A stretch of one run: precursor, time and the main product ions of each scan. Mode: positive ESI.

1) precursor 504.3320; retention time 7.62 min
MZ  I(rel) [%]
504.333  100
502.324  7
501.302  8
445.306  15
444.311  29
442.292  8
392.200  27
332.188  38
305.176  10
281.072  8
254.144  23
252.117  7
249.111  23
247.096  17
236.131  18
234.117  10
218.118  10
208.128  8
190.122  22
181.120  25
180.144  8
162.127  19

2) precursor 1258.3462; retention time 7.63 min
MZ  I(rel) [%]
1152.560  3
881.520  3
734.587  3
721.461  4
719.245  3
717.224  4
624.033  5
623.038  6
622.991  12
622.884  3
622.380  4
622.306  4
622.025  100
621.972  29
621.910  12
532.278  4
516.276  5
509.207  4
505.263  4
433.269  3
433.181  4
264.223  4

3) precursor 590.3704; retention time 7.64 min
MZ  I(rel) [%]
590.364  100
588.309  21
572.462  17
531.348  32
531.282  20
530.341  53
478.227  20
397.320  17
294.181  18
282.164  24
281.157  24
280.149  17
280.108  26
263.127  20
244.153  19
242.109  16
234.143  24
233.188  18
216.108  17
186.129  17
175.134  27
146.059  18

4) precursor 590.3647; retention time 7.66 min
MZ  I(rel) [%]
590.371  100
532.353  16
531.370  22
530.347  61
479.235  20
478.283  18
470.283  24
448.236  16
419.246  17
419.191  19
418.224  16
418.182  16
358.186  21
298.168  15
280.150  62
262.141  36
235.144  19
235.118  18
234.170  15
234.144  18
198.175  18
115.065  19

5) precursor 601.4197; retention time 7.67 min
MZ  I(rel) [%]
543.347  57
491.196  41
459.218  35
447.315  65
447.280  100
447.246  89
390.256  33
389.216  70
371.186  62
331.201  41
325.202  35
309.207  45
302.109  37
287.045  35
263.058  41
255.114  38
233.172  59
206.134  43
175.106  51
130.053  35
117.082  81
115.065  42

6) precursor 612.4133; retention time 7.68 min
MZ  I(rel) [%]
612.419  100
596.437  4
557.803  4
494.316  3
447.291  3
422.198  4
389.253  5
375.960  4
335.257  4
334.214  3
313.018  4
294.209  4
294.134  3
291.229  5
283.266  4
251.099  3
224.120  4
207.076  4
196.883  4
175.137  4
157.103  8
117.095  4

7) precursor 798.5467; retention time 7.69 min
MZ  I(rel) [%]
796.339  11
778.536  10
715.925  15
601.507  30
600.493  40
599.498  77
563.516  10
527.278  12
337.273  11
288.230  17
264.267  11
245.217  26
185.078  18
184.074  100
163.146  11
146.988  10
145.098  12
130.086  12
124.995  17
120.963  11
118.948  12
102.052  20

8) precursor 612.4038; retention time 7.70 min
MZ  I(rel) [%]
563.375  89
505.352  59
452.325  44
420.385  46
418.236  41
379.246  63
329.257  43
319.217  43
317.176  55
313.202  100
307.159  38
306.253  42
306.156  42
291.222  59
280.166  40
279.252  41
272.090  45
253.293  53
182.086  51
175.135  41
159.076  41
133.097  42

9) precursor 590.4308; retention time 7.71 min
MZ  I(rel) [%]
588.434  54
588.351  100
530.343  48
529.338  46
479.228  89
474.279  58
459.825  36
419.216  37
331.216  38
313.194  75
296.209  45
295.193  68
282.150  42
281.140  86
280.160  66
244.123  40
233.176  49
203.123  34
181.057  41
175.140  71
157.127  38
117.094  83

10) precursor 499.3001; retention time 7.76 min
MZ  I(rel) [%]
497.377  65
496.295  32
493.990  29
482.317  36
387.211  54
365.248  32
350.303  36
336.205  33
335.205  100
330.119  30
299.184  30
234.113  42
226.103  61
217.079  46
211.044  58
199.948  38
198.120  38
197.119  48
197.068  46
186.047  50
164.114  53
145.064  37

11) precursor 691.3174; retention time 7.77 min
MZ  I(rel) [%]
689.452  100
687.533  64
645.628  61
635.272  36
629.443  76
629.377  39
618.901  37
607.446  38
573.419  44
550.495  59
347.156  54
334.195  48
334.167  45
299.076  48
296.100  36
279.926  52
263.128  38
241.105  39
213.146  46
165.089  43
159.111  36
150.094  60

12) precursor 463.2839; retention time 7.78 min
MZ  I(rel) [%]
357.252  2
356.238  24
355.237  100
131.055  4

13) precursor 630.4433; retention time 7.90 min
MZ  I(rel) [%]
621.450  23
564.371  20
563.358  34
562.388  26
532.382  19
505.367  39
505.328  20
504.342  17
448.295  23
447.308  100
402.210  18
389.270  50
389.221  33
365.211  22
326.146  31
313.198  19
309.141  17
308.136  29
255.150  21
234.147  18
176.129  19
175.139  41

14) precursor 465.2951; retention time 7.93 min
MZ  I(rel) [%]
463.283  22
359.251  17
358.223  23
357.234  100
355.237  23
352.236  20
306.177  20
293.800  19
278.143  18
278.120  22
264.186  19
260.131  28
250.150  77
208.132  37
191.110  31
191.087  27
190.112  18
181.102  22
151.071  24
149.101  44
131.047  25
123.120  21

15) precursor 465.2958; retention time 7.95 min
MZ  I(rel) [%]
463.245  32
398.136  17
367.773  23
358.180  22
357.273  38
357.232  59
306.196  16
278.155  22
278.133  26
250.133  100
233.126  38
232.117  16
232.100  17
191.097  58
190.110  28
185.105  20
181.080  18
163.120  36
149.111  21
149.082  19
122.087  20
108.075  18

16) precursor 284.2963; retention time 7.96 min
MZ  I(rel) [%]
243.088  67
224.141  74
222.861  72
204.114  55
202.067  67
198.097  56
191.188  59
191.155  100
172.167  52
170.957  44
165.144  94
160.084  60
134.101  87
130.066  62
125.159  93

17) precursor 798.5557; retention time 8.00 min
MZ  I(rel) [%]
796.454  2
796.342  2
795.464  2
780.537  7
745.468  2
684.296  2
666.355  2
621.479  3
600.500  10
599.504  13
502.317  4
309.127  2
264.246  2
263.231  3
202.087  3
185.075  10
184.141  2
184.072  100
165.178  2
146.977  3
104.110  3

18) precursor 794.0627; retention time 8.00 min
MZ  I(rel) [%]
784.560  3
783.574  10
782.564  23
780.566  3
746.480  7
745.479  5
735.497  3
622.202  3
621.493  9
605.545  4
600.502  5
599.503  11
577.517  5
491.123  3
403.324  3
265.247  3
208.000  4
185.081  9
184.132  3
184.073  100
155.128  3
146.985  7

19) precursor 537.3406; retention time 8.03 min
MZ  I(rel) [%]
537.344  100
535.319  44
485.315  11
478.309  14
477.316  42
424.940  14
380.059  11
338.204  21
311.299  17
260.246  18
259.239  11
249.098  12
236.169  11
235.195  13
226.909  15
213.073  67
195.067  11
175.006  11
167.068  14
158.154  13
149.098  14
147.122  13

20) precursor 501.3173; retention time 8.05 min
MZ  I(rel) [%]
501.317  100
499.368  1
499.246  2
494.795  2
463.254  2
392.257  2
371.216  2
333.270  2
286.187  2
273.165  2
271.182  2
239.100  2
235.954  2
197.073  2
184.069  1
178.163  4

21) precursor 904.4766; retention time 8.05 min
MZ  I(rel) [%]
902.496  4
865.504  5
819.567  4
768.379  5
759.471  4
758.549  4
738.502  4
626.263  4
621.473  4
603.549  5
599.498  9
566.174  4
503.328  5
307.979  5
306.976  11
306.068  3
305.978  100
305.915  4
303.981  4
289.986  6
172.117  4
104.104  8

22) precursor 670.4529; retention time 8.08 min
MZ  I(rel) [%]
670.454  100
641.900  3
623.027  5
622.028  7
621.408  3
576.510  5
575.505  6
568.407  3
505.332  3
503.337  2
447.285  4
393.248  2
363.251  3
341.174  3
310.129  3
299.053  3
298.161  3
293.126  3
291.205  3
273.183  3
181.071  3
115.074  3

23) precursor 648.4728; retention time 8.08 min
MZ  I(rel) [%]
646.429  100
645.430  13
591.393  25
590.408  50
569.420  15
568.408  31
456.294  16
456.244  13
426.182  14
374.232  16
267.089  13
251.185  13
233.177  29
183.046  13
175.131  44
173.127  14
157.125  33
137.106  28
135.116  13
117.088  20
115.073  31
97.067  22

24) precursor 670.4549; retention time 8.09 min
MZ  I(rel) [%]
670.452  100
623.020  5
622.026  6
576.499  3
575.503  15
563.369  7
505.277  3
419.266  3
414.232  3
392.302  3
391.213  2
389.277  2
319.261  2
311.143  3
287.199  3
282.125  2
273.202  3
271.148  3
233.171  4
176.123  3
117.091  4
98.982  4

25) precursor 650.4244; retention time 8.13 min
MZ  I(rel) [%]
650.432  31
591.399  64
590.401  100
590.349  15
568.468  16
568.421  23
566.936  16
564.352  14
478.274  14
434.303  14
397.271  14
396.273  84
374.267  14
344.173  15
284.147  28
284.099  18
241.109  14
238.147  20
233.166  16
225.046  13
175.138  15
104.110  17

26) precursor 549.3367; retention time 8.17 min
MZ  I(rel) [%]
549.339  35
492.345  13
491.346  39
439.235  20
439.155  9
437.224  19
379.213  17
377.191  11
376.180  7
370.166  7
309.103  7
293.174  7
277.221  7
267.077  7
227.093  11
225.082  7
207.064  7
185.079  100
183.064  43
167.073  35
139.071  40
123.071  13

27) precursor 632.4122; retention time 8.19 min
MZ  I(rel) [%]
632.413  100
574.393  7
572.386  47
570.377  6
520.285  10
464.238  6
460.265  9
386.199  6
346.197  5
313.153  7
309.155  6
308.147  20
308.104  6
293.170  30
280.161  8
267.138  5
266.138  16
262.139  8
244.129  9
234.152  8
211.093  13
179.104  10

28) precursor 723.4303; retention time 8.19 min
MZ  I(rel) [%]
721.460  22
720.458  13
719.488  12
663.400  12
647.198  11
578.526  17
478.288  12
439.222  12
311.297  14
297.134  39
287.135  18
255.124  18
255.100  11
238.114  30
237.109  100
219.132  12
219.104  16
201.094  14
177.096  13
174.083  11
157.096  13
139.075  12

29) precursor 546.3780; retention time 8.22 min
MZ  I(rel) [%]
546.374  100
544.434  10
544.359  25
543.428  11
493.986  6
489.308  6
487.346  5
471.290  9
434.248  22
433.234  12
432.227  14
377.195  18
374.230  5
266.137  9
258.138  6
255.170  6
220.090  6
206.115  5
205.134  8
201.077  10
183.065  47
165.053  6

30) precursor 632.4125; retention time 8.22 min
MZ  I(rel) [%]
632.406  100
630.398  25
576.391  9
573.396  15
572.407  30
568.403  15
520.291  17
516.309  15
461.277  12
460.261  15
364.209  10
318.205  10
308.145  27
293.172  23
280.134  10
278.796  10
268.116  10
264.154  9
262.141  11
245.135  12
216.173  10
211.095  15

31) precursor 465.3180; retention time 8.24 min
MZ  I(rel) [%]
465.316  100
463.295  40
388.912  5
354.195  17
353.199  7
343.230  13
337.200  5
331.896  10
292.217  9
291.152  8
281.042  11
223.060  10
189.106  9
141.052  18
114.063  10
113.055  16
109.026  13
99.040  11

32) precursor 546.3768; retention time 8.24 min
MZ  I(rel) [%]
546.379  100
544.365  32
543.418  12
490.305  6
489.312  20
486.364  11
463.288  6
434.250  32
432.259  8
377.197  8
230.096  7
227.086  6
221.047  8
211.075  7
209.085  7
201.072  10
183.068  15
165.053  7
163.153  7
139.067  9
137.059  10
123.115  8

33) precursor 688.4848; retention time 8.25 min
MZ  I(rel) [%]
686.504  24
685.372  21
679.455  19
603.421  21
564.370  28
563.374  68
505.320  43
484.377  30
448.291  32
447.301  100
390.248  27
389.251  83
372.241  19
313.196  22
206.141  24
197.116  19
186.124  22
177.153  26
175.134  23
160.137  21
158.129  20
117.090  55

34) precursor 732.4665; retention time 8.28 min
MZ  I(rel) [%]
732.462  100
673.445  9
672.453  12
672.392  3
620.329  4
612.425  5
590.569  3
589.539  4
560.315  4
448.192  2
324.177  6
310.161  5
307.176  4
306.170  17
288.155  6
261.164  3
260.162  11
233.205  3
233.149  4
232.121  2
185.093  3
184.071  14

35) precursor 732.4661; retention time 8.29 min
MZ  I(rel) [%]
732.463  100
673.449  16
672.441  22
671.455  6
671.422  4
620.346  10
612.421  4
590.552  5
589.557  5
560.314  25
448.200  5
366.202  4
325.183  5
324.178  14
306.304  4
306.172  28
288.162  10
260.163  17
225.152  5
202.142  4
184.072  32
127.154  4

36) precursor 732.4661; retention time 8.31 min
MZ  I(rel) [%]
732.469  100
730.459  7
729.483  6
673.464  8
672.464  16
620.321  6
591.568  6
589.566  16
561.321  8
560.325  6
537.339  6
366.192  10
324.181  12
306.281  9
306.172  31
288.157  17
261.151  7
260.163  21
249.114  10
219.132  7
184.073  36
177.091  8

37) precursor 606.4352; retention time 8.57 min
MZ  I(rel) [%]
606.437  49
494.309  12
435.291  14
434.288  49
382.189  10
364.172  16
337.182  13
336.179  54
323.166  15
322.164  77
295.206  10
294.160  13
277.162  14
276.159  100
276.125  10
259.152  10
258.147  58
235.133  30
217.121  35
190.121  20
177.087  11
149.093  11

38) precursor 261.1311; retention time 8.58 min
MZ  I(rel) [%]
261.133  100
243.180  13
221.869  13
207.121  14
201.114  12
184.098  11
176.109  6
173.101  20

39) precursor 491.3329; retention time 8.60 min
MZ  I(rel) [%]
491.338  100
489.227  8
488.420  14
413.274  9
380.205  11
379.207  9
377.191  13
347.185  8
334.813  13
325.161  11
321.127  14
280.866  11
265.059  9
242.200  10
241.183  8
206.800  9
200.143  8
137.012  9
133.099  13
123.040  11
115.073  13
110.107  18

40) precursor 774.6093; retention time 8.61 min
MZ  I(rel) [%]
595.548  10
594.540  26
577.535  11
576.538  16
575.498  16
558.519  10
301.294  6
300.288  16
295.280  9
294.282  32
282.279  20
277.255  11
276.268  22
259.245  16
247.239  6
205.194  11
186.074  5
185.078  7
184.072  100
161.133  5
147.111  5
133.101  6

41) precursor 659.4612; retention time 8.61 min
MZ  I(rel) [%]
659.458  100
656.426  7
600.442  9
599.428  24
578.455  6
547.339  15
487.324  10
465.317  6
443.324  11
418.276  9
417.267  6
382.277  6
375.185  7
368.220  6
363.266  5
354.203  6
353.213  8
335.277  5
335.223  8
334.126  8
269.150  14
234.111  6

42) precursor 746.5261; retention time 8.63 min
MZ  I(rel) [%]
744.551  22
737.510  13
686.491  15
685.489  14
621.435  12
606.552  47
605.549  86
604.535  45
603.536  100
602.521  39
601.519  38
575.486  10
563.396  12
505.332  11
447.292  20
389.245  14
313.199  15
233.172  18
184.074  81
175.133  15
157.102  10
139.137  10

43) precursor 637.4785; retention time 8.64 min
MZ  I(rel) [%]
577.451  33
554.442  30
469.247  17
466.336  39
465.344  86
441.297  15
423.280  57
395.293  27
382.274  36
381.275  93
363.265  31
353.208  65
336.246  15
335.268  49
329.168  26
309.188  15
283.163  22
269.151  58
252.125  25
223.140  100
157.097  14
139.120  14

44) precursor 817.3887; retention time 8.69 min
MZ  I(rel) [%]
817.393  100
651.411  11
650.379  35
649.389  79
649.333  12
605.547  19
604.553  24
603.538  21
600.509  11
577.507  14
576.498  17
575.508  27
425.320  11
378.302  14
371.237  11
356.068  9
206.024  11
202.079  18
184.073  33
180.144  12
146.100  11
116.071  18

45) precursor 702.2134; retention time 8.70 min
MZ  I(rel) [%]
698.976  15
563.509  16
453.228  16
430.085  14
429.088  22
371.229  16
360.021  15
359.025  17
357.058  17
356.069  34
355.068  100
341.021  20
301.059  16
299.066  34
286.011  27
285.010  33
281.051  20
266.995  24
223.065  31
207.032  15
184.073  29
167.056  26

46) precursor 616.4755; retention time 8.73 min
MZ  I(rel) [%]
616.474  100
614.337  32
598.469  36
539.992  40
503.341  37
369.252  30
369.221  33
346.227  28
345.213  48
330.245  35
305.244  29
297.177  40
286.176  32
247.056  35
217.095  33
195.101  41
193.053  45
167.011  35
151.103  49
151.033  36
121.062  39
115.075  44

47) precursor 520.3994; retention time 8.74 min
MZ  I(rel) [%]
520.399  42
409.280  3
408.274  13
297.154  4
296.148  27
279.140  2
278.138  18
251.146  12
250.143  100
250.105  3
237.112  2
232.132  10
209.120  8
208.136  5
208.070  3
204.138  2
191.106  29
190.122  15
188.106  2
181.117  3
163.109  7
149.095  10

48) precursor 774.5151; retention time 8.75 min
MZ  I(rel) [%]
774.513  100
772.494  15
716.486  4
715.493  14
714.493  26
662.379  4
654.481  5
619.398  5
602.371  11
602.330  4
576.503  8
575.505  16
408.244  6
352.178  9
335.167  9
334.168  13
306.170  4
295.116  5
288.155  8
226.120  4
185.078  7
184.072  72

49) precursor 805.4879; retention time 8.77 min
MZ  I(rel) [%]
732.413  7
731.426  7
676.337  7
675.357  11
620.293  5
619.299  12
583.359  5
563.226  12
529.305  7
528.317  19
527.295  72
473.241  5
472.245  39
471.240  62
417.181  6
416.174  21
415.176  100
365.192  9
164.120  6
163.111  31
149.059  14
107.051  5

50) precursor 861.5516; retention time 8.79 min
MZ  I(rel) [%]
861.551  14
732.416  7
731.420  17
675.350  9
637.305  8
620.303  7
619.295  12
599.513  7
582.255  9
581.245  17
564.231  6
563.226  13
528.300  31
527.302  82
473.244  6
472.244  24
471.241  100
416.179  18
415.176  92
283.017  8
219.175  11
163.111  9

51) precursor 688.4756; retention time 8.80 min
MZ  I(rel) [%]
688.473  100
686.456  9
630.452  4
629.460  10
628.458  27
626.437  4
576.350  18
574.341  4
517.340  5
516.330  12
514.313  3
309.147  3
308.145  15
290.143  10
286.201  3
263.141  4
262.147  10
251.090  12
244.132  5
233.111  3
219.086  3
105.072  3

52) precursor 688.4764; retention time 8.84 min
MZ  I(rel) [%]
688.476  100
686.456  11
629.459  9
628.459  19
626.478  3
577.353  3
576.385  4
576.342  5
516.335  6
514.418  2
361.288  4
317.222  4
314.198  3
308.151  15
290.135  5
272.130  2
266.998  3
262.138  6
251.096  4
133.105  3
133.058  3
95.091  3

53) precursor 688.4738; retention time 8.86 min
MZ  I(rel) [%]
688.477  100
686.464  15
686.356  4
629.460  12
628.457  19
627.445  5
625.974  3
589.514  4
576.353  18
517.328  3
516.329  7
489.338  3
390.211  4
316.155  4
309.128  3
308.148  16
280.156  5
259.142  3
251.094  4
228.077  4
158.089  3
98.056  3

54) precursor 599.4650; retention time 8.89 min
MZ  I(rel) [%]
599.468  100
597.446  15
558.036  11
546.380  10
491.319  9
490.306  44
488.299  18
378.189  14
377.166  7
324.240  9
320.230  12
319.223  18
282.127  16
264.124  81
262.102  8
226.142  9
220.133  7
219.185  7
192.134  8
180.970  7
151.038  8
115.108  9

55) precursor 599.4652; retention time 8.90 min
MZ  I(rel) [%]
491.318  10
490.319  100
488.297  10
416.238  11
378.192  13
362.327  10
345.118  10
319.235  22
319.195  10
266.131  10
265.123  19
264.121  60
246.109  10
237.133  10
197.082  12
193.145  12
192.139  22
190.122  15
173.085  9
151.035  13
149.061  11
98.117  9

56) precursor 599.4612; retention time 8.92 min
MZ  I(rel) [%]
599.459  100
544.359  14
490.565  14
490.303  39
489.297  18
488.302  74
378.175  14
357.226  15
352.246  15
335.976  14
327.299  14
320.234  20
319.219  42
299.053  20
265.123  27
264.123  73
262.108  14
246.104  15
237.154  14
192.139  15
190.124  28
161.098  17

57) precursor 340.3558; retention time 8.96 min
MZ  I(rel) [%]
340.361  100
338.335  5
281.148  4
270.281  2
270.251  3
268.257  4
258.277  3
256.266  13
256.222  2
241.075  2
177.159  3
124.113  3
123.119  7

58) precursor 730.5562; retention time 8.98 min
MZ  I(rel) [%]
728.472  43
727.493  39
710.559  20
591.562  22
590.534  61
589.572  28
589.515  48
586.488  24
575.506  25
530.506  22
382.223  39
342.088  20
306.275  32
277.269  41
276.270  100
259.232  26
184.066  23
133.094  24
127.146  20
123.124  24
108.080  22
98.065  21

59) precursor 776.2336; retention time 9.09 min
MZ  I(rel) [%]
579.354  15
576.525  24
575.514  35
430.094  22
429.093  28
371.106  26
359.024  60
357.066  38
356.067  75
355.070  100
343.014  15
341.025  33
300.067  15
299.064  56
285.005  42
282.048  19
281.052  17
239.229  16
224.073  16
223.064  50
184.071  56
149.044  18

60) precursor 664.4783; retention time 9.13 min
MZ  I(rel) [%]
664.476  100
662.490  8
553.356  34
552.352  35
493.344  6
492.331  8
440.229  12
436.270  13
418.256  5
397.238  6
396.238  6
390.259  5
380.207  12
334.203  10
331.261  5
324.142  5
316.188  11
303.224  11
278.144  6
262.148  8
260.131  6
234.155  6

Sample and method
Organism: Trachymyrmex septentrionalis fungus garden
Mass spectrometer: maXis
Preparation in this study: Fungus garden extracted with DCM:MeOH 2:1; UPLC on Kinetex 1.7 um C18 column (50x2.1 mm) with maXis Q-TOF (Bruker) ESI MS/MS.
This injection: material: fungus garden; method: C18 UHPLC, maXis Q-TOF ESI; extract: DCM:MeOH 2:1
Dataset: 20180213 NSF FGA metadata MassIVE
